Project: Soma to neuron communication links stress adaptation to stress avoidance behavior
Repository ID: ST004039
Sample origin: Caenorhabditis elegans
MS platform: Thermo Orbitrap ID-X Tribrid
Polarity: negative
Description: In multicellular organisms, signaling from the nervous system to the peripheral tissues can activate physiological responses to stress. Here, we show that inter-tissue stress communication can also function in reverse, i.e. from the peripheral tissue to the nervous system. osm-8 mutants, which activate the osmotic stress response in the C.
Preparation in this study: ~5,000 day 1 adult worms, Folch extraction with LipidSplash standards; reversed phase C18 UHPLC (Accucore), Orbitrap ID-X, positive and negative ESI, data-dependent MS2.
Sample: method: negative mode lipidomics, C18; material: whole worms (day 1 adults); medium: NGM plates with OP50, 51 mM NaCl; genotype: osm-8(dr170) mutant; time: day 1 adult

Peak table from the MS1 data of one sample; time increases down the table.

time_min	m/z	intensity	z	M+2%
0.75	385.088	1.3e5	-	-
0.75	277.108	1.2e5	-	-
0.75	295.118	1.1e5	-	-
0.75	291.077	9.0e4	-	-
0.75	296.082	8.9e4	-	-
0.75	356.103	7.8e4	-	-
0.75	293.103	7.6e4	-	-
0.75	281.103	7.0e4	-	-
0.75	309.134	6.6e4	-	-
0.75	411.202	5.5e4	-	-
0.75	319.155	4.7e4	-	-
0.75	513.233	4.7e4	-	-
0.75	321.134	4.1e4	-	-
0.75	445.280	4.0e4	-	-
0.77	414.213	2.7e5	-	-
0.77	256.155	1.7e5	-	-
0.77	265.108	7.1e4	-	-
0.77	251.093	6.3e4	-	-
0.77	291.124	5.1e4	-	-
0.77	443.146	5.0e4	-	-
0.77	301.144	4.3e4	-	-
0.80	261.134	1.1e5	-	-
0.80	314.234	1.0e5	-	-
0.80	307.011	9.9e4	-	-
0.80	282.171	8.7e4	-	-
0.80	334.166	6.7e4	-	-
0.80	485.192	5.1e4	-	-
0.80	267.087	4.6e4	-	-
0.80	358.159	4.2e4	-	-
0.80	306.059	4.1e4	-	-
0.82	255.160	2.1e5	-	-
0.82	341.160	1.9e5	-	-
0.82	302.985	1.6e5	-	-
0.82	339.145	1.1e5	-	-
0.82	539.126	9.8e4	-	-
0.82	316.213	6.4e4	-	-
0.82	377.255	5.4e4	-	-
0.82	317.000	4.3e4	-	-
0.82	270.171	4.3e4	-	-
0.85	281.139	2.0e5	-	-
